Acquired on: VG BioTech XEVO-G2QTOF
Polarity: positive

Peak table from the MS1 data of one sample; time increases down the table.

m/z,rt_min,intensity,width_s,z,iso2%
633.227,11.25,1.3e2,3,-,-
587.339,11.25,1.2e2,7,-,-
200.162,11.27,2.3e2,6,-,-
271.272,11.27,2.2e2,7,-,-
363.158,11.27,2.0e2,7,-,-
207.159,11.27,1.5e2,17,-,-
102.092,11.27,1.4e2,14,-,-
231.097,11.27,1.3e2,11,-,-
235.131,11.27,1.3e2,11,-,-
254.153,11.28,2.8e2,14,-,-
293.212,11.28,2.3e2,7,-,-
207.156,11.28,1.8e2,16,-,-
170.095,11.28,1.7e2,9,-,-
339.340,11.29,5.0e2,6,-,-
146.979,11.29,3.4e2,19,-,-
189.959,11.29,1.4e2,8,-,-
240.159,11.33,6.5e2,24,-,-
202.180,11.33,6.1e2,26,-,-
184.984,11.33,2.2e2,24,-,-
347.189,11.33,2.1e2,5,-,-
504.305,11.33,1.4e2,5,-,-
201.166,11.33,1.2e2,6,-,-
104.106,11.34,5.3e2,11,-,-
527.235,11.34,3.0e2,10,-,-
365.172,11.34,1.7e2,8,-,-
295.226,11.34,1.6e2,16,-,-
381.158,11.34,1.2e2,5,-,-
565.147,11.35,4.9e2,8,-,-
225.169,11.35,4.6e2,6,-,-
349.178,11.35,3.7e2,10,-,-
158.117,11.35,3.2e2,17,-,-
367.191,11.35,2.5e2,6,-,-
541.227,11.35,2.1e2,15,-,-
146.982,11.36,2.8e2,10,-,-
335.203,11.36,2.5e2,3,-,-
236.964,11.36,2.1e2,15,-,-
112.086,11.36,1.9e2,9,-,-
631.120,11.36,1.8e2,11,-,-
142.095,11.36,1.7e2,9,-,-
651.296,11.38,5.7e2,8,-,-
